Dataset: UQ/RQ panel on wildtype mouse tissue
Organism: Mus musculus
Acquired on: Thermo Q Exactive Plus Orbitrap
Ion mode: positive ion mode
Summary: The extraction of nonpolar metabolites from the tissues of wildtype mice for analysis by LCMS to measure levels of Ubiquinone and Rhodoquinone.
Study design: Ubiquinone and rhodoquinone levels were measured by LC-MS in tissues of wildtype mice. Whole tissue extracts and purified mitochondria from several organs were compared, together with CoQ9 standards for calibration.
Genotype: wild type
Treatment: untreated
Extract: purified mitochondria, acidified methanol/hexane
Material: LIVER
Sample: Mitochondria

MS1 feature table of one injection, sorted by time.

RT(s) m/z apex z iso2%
646 874.495 2.1e4 - -
646 848.475 2.1e4 - -
647 704.587 2.6e4 - -
647 821.597 3.6e4 - -
647 856.450 2.5e4 - -
647 851.490 2.0e4 - -
647 826.493 2.0e4 - -
647 881.524 4.4e4 - -
647 858.537 2.5e4 - -
648 818.441 2.3e4 - -
648 857.528 2.2e4 - -
648 858.518 2.9e4 - -
648 811.604 2.7e4 - -
649 773.587 2.8e4 - -
649 856.436 2.3e4 - -
649 716.782 1.8e4 - -
650 907.515 6.0e4 - -
650 928.765 3.5e4 - -
650 704.589 2.3e4 - -
650 800.495 2.0e4 - -
651 811.628 2.7e4 - -
651 704.574 2.4e4 - -
651 817.568 3.9e4 - -
651 752.544 2.9e4 - -
651 864.429 2.3e4 - -
651 838.562 4.4e4 - -
652 848.474 2.2e4 - -
652 773.594 2.3e4 - -
652 874.510 2.1e4 - -
652 805.572 5.1e4 - -
652 818.424 2.2e4 - -
652 928.759 3.4e4 - -
652 821.592 3.3e4 - -
653 826.490 2.5e4 - -
653 800.487 2.4e4 - -
653 867.467 2.4e4 - -
653 798.593 4.1e4 - -
653 704.591 2.0e4 - -
654 802.465 3.0e4 - -
654 862.547 2.6e4 - -
654 944.494 1.9e4 - -
654 811.600 2.5e4 - -
654 907.529 4.4e4 - -
654 911.565 3.1e4 - -
654 928.773 3.3e4 - -
654 818.441 2.3e4 - -
655 817.576 2.9e4 - -
655 787.614 2.2e4 - -
655 825.462 2.6e4 - -
655 913.455 2.0e4 - -
655 862.549 2.5e4 - -
655 826.475 2.4e4 - -
655 804.568 8.2e4 - -
655 928.759 3.4e4 - -
655 856.435 2.7e4 - -
655 848.457 2.6e4 - -
655 862.571 2.6e4 - -
655 818.427 2.4e4 - -
657 865.454 2.1e4 - -
657 864.428 3.2e4 - -
657 939.473 3.4e4 - -
657 899.489 2.0e4 - -
657 795.569 2.0e4 - -
657 916.462 2.2e4 - -
657 830.557 2.0e4 - -
658 772.589 5.6e4 - -
658 817.574 2.7e4 - -
658 816.440 1.8e4 - -
658 841.443 2.4e4 - -
658 874.482 1.8e4 - -
659 908.512 4.0e4 - -
659 755.544 2.3e4 - -
659 796.444 6.2e4 - -
659 811.600 2.9e4 - -
659 867.459 2.9e4 - -
659 899.492 1.9e4 - -
659 820.447 7.3e4 1 -
659 846.462 3.6e4 - -
659 915.455 3.6e4 1 90
659 772.443 5.5e4 1 -
659 849.471 2.1e4 - -
659 892.463 2.5e4 1 -
659 852.554 2.3e4 1 -
660 944.489 5.3e4 1 -
660 858.433 2.7e4 - -
660 884.534 3.1e4 - -
660 842.450 3.0e4 - -
660 869.464 2.1e4 - -
660 818.572 2.3e4 - -
660 943.483 7.4e4 - -
660 867.455 3.0e4 - -
660 918.464 2.4e4 1 -
660 774.433 2.4e4 - -
660 797.445 4.1e4 - -
660 892.449 2.5e4 - -
660 818.444 1.8e4 - -
661 798.451 7.8e4 - -
661 848.461 4.0e4 - -
661 801.454 2.3e4 - -
661 847.464 2.6e4 - -
661 842.442 2.5e4 - -
661 852.573 2.1e4 - -
661 800.461 5.0e4 - -
661 799.453 4.8e4 - -
662 826.465 3.4e4 - -
662 818.588 2.1e4 - -
662 892.462 2.3e4 - -
663 817.558 1.9e4 - -
663 811.603 2.3e4 - -
663 864.448 2.0e4 - -
663 811.625 3.4e4 - -
663 830.556 2.1e4 - -
664 804.569 7.2e4 - -
664 858.541 2.4e4 - -
664 868.467 2.0e4 - -
664 841.450 1.9e4 - -
664 840.452 1.9e4 - -
664 862.570 2.8e4 - -
665 852.539 2.2e4 - -
665 804.549 7.2e4 - -
665 811.602 2.8e4 - -
665 773.586 2.5e4 - -
665 830.559 2.0e4 - -
666 810.503 2.6e4 - -
666 604.532 1.9e4 - -
666 804.569 7.8e4 - -
666 907.513 5.1e4 - -
666 862.547 2.4e4 - -
666 730.557 2.1e4 - -
667 798.444 2.3e4 - -
667 811.506 1.8e4 - -
667 772.592 5.6e4 - -
667 857.516 2.0e4 - -
667 854.561 1.9e4 - -
668 766.769 1.8e4 - -
668 811.623 2.9e4 - -
668 897.477 2.7e4 - -
668 810.504 2.7e4 - -
668 852.558 2.3e4 - -
668 850.487 5.3e4 - -
668 928.758 2.9e4 - -
668 943.487 2.4e4 - -
668 924.498 2.0e4 - -
669 843.472 2.2e4 1 -
669 811.599 2.6e4 - -
669 829.557 4.2e4 - -
669 814.540 3.3e4 - -
669 926.522 3.0e4 - -
669 801.490 2.2e4 - -
669 787.484 4.2e4 - -
669 827.493 2.2e4 - -
669 840.431 2.5e4 - -
669 766.770 1.9e4 - -
670 858.529 2.7e4 - -
670 804.574 7.6e4 - -
670 899.493 1.9e4 - -
670 810.504 2.7e4 - -
670 927.513 2.0e4 - -
671 864.427 2.7e4 - -
671 846.461 1.9e4 - -
671 851.487 2.6e4 - -
671 818.576 2.4e4 - -
671 805.573 4.3e4 - -
671 798.599 3.6e4 - -
671 865.457 1.8e4 - -
672 858.514 2.8e4 - -
672 680.475 2.7e4 - -
672 862.569 2.7e4 - -
672 852.547 2.0e4 - -
672 804.549 8.0e4 - -
672 928.771 3.2e4 - -
672 868.477 2.0e4 - -
673 862.548 2.3e4 - -
673 821.601 2.3e4 - -
673 823.462 1.8e4 - -
673 798.590 3.7e4 - -
673 805.556 4.2e4 - -
673 816.439 2.0e4 - -
674 811.605 2.0e4 - -
674 802.466 2.3e4 - -
674 821.590 2.1e4 - -
674 874.515 1.9e4 - -
674 856.445 1.8e4 - -
675 852.572 2.2e4 - -
675 810.504 3.0e4 1 -
675 928.753 2.8e4 - -
675 907.524 4.3e4 - -
675 874.498 2.5e4 - -
675 884.537 2.7e4 - -
676 858.521 3.1e4 - -
676 874.527 2.0e4 - -
676 787.483 3.4e4 - -
677 821.604 2.3e4 - -
677 840.430 2.3e4 - -
677 874.503 2.0e4 - -
677 800.483 2.7e4 - -
677 827.489 2.0e4 - -
677 856.443 2.3e4 - -
677 830.556 2.7e4 - -
677 852.571 2.0e4 - -
678 907.527 4.3e4 - -
678 787.505 3.3e4 - -
678 811.625 3.3e4 - -
678 852.546 2.0e4 1 -
678 787.612 2.1e4 - -
678 802.471 2.2e4 - -
678 821.593 2.2e4 - -
678 867.457 2.9e4 - -
679 773.596 3.5e4 - -
679 928.754 2.7e4 - -
679 897.486 2.4e4 - -
679 816.440 2.3e4 - -
679 832.243 2.0e4 - -
679 913.440 1.9e4 - -
679 830.572 2.5e4 - -
680 832.266 1.9e4 - -
680 907.510 4.3e4 - -
680 810.597 7.5e4 - -
680 858.523 3.4e4 - -
680 843.465 2.6e4 - -
680 862.568 2.5e4 - -
680 827.497 2.0e4 - -
681 856.455 2.1e4 - -
681 874.516 2.0e4 - -
681 816.554 2.3e4 - -
681 900.547 2.0e4 - -
682 830.562 2.7e4 - -
682 835.621 4.4e4 - -
682 854.562 2.2e4 - -
682 873.532 1.9e4 - -
682 800.486 2.0e4 - -
682 912.558 1.8e4 - -
683 821.590 2.1e4 - -
683 810.618 7.9e4 - -
684 867.476 2.1e4 - -
684 858.512 2.9e4 - -
685 848.463 1.9e4 - -
685 907.506 3.9e4 - -
686 856.444 2.1e4 - -
686 704.512 2.1e4 - -
686 867.475 1.9e4 - -
687 897.486 2.0e4 - -
687 810.592 7.8e4 - -
687 852.545 2.1e4 - -
688 787.633 2.0e4 - -
688 832.267 1.9e4 - -
688 802.471 1.8e4 - -
689 867.458 2.6e4 - -
689 787.609 2.1e4 - -
